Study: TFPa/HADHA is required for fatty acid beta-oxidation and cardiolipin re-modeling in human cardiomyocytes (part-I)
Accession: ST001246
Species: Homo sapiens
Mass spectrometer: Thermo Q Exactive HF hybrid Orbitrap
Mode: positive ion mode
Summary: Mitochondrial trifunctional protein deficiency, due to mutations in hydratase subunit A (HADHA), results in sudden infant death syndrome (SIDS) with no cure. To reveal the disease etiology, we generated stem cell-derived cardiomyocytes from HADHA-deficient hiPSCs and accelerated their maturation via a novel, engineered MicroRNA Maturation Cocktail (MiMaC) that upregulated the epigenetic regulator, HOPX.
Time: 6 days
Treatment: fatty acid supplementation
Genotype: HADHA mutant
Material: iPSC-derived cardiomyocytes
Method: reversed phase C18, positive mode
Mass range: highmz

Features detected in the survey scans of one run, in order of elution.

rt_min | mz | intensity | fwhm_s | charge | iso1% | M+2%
4.61 | 1857.868 | 1.4e5 | 3 | - | - | -
4.61 | 1862.363 | 1.2e5 | 2 | 2 | 168 | -
4.61 | 1519.576 | 1.2e5 | 1 | - | - | -
4.61 | 1509.583 | 1.1e5 | 3 | 1 | 82 | -
4.61 | 1878.360 | 1.0e5 | 4 | - | - | -
4.61 | 1879.858 | 1.0e5 | 3 | 1 | 81 | -
4.61 | 1544.058 | 9.8e4 | 1 | - | - | -
4.61 | 1844.874 | 9.8e4 | 3 | 1 | 90 | 85
4.61 | 1883.369 | 9.2e4 | 4 | - | - | -
4.61 | 1500.596 | 8.7e4 | 4 | - | - | -
4.61 | 1876.867 | 8.5e4 | 2 | - | - | -
4.61 | 1872.871 | 7.3e4 | 6 | - | - | -
4.61 | 1694.964 | 6.9e4 | 3 | - | - | -
4.61 | 1912.852 | 6.5e4 | 4 | 1 | 107 | -
4.61 | 1890.857 | 5.6e4 | 2 | - | - | -
4.61 | 1491.091 | 3.0e5 | 5 | 1 | 64 | -
4.61 | 1815.392 | 2.2e5 | 3 | 2 | 211 | -
4.61 | 1823.879 | 2.2e5 | 3 | 1 | 91 | -
4.61 | 1824.383 | 1.9e5 | 2 | 1 | 62 | -
4.61 | 1469.594 | 1.4e5 | 4 | - | - | -
4.61 | 1478.595 | 1.3e5 | 4 | - | - | -
4.61 | 1841.884 | 1.3e5 | 4 | 2 | 118 | -
4.61 | 1485.594 | 1.3e5 | 5 | - | - | -
4.61 | 1421.107 | 1.3e5 | 2 | - | - | -
4.61 | 1866.871 | 1.3e5 | 3 | - | - | -
4.61 | 1446.592 | 1.2e5 | 3 | 1 | 85 | -
4.61 | 1461.598 | 1.1e5 | 2 | - | - | -
4.61 | 1867.370 | 1.0e5 | 4 | - | - | -
4.61 | 1849.875 | 9.5e4 | 3 | - | - | -
4.61 | 1845.374 | 9.4e4 | 3 | - | - | -
4.61 | 1978.804 | 6.6e4 | 2 | - | - | -
4.62 | 1443.103 | 2.7e5 | 3 | 2 | 120 | -
4.62 | 1462.604 | 2.4e5 | 4 | - | - | -
4.62 | 1425.116 | 2.1e5 | 3 | 2 | 177 | -
4.62 | 1783.906 | 1.9e5 | 2 | 1 | 118 | 76
4.62 | 1821.876 | 1.6e5 | 3 | - | - | -
4.62 | 1837.875 | 1.5e5 | 4 | 1 | 70 | 80
4.62 | 1830.890 | 1.4e5 | 4 | 1 | 97 | 89
4.62 | 1819.385 | 1.4e5 | 3 | 1 | 119 | 94
4.62 | 1838.364 | 1.3e5 | 4 | - | - | -
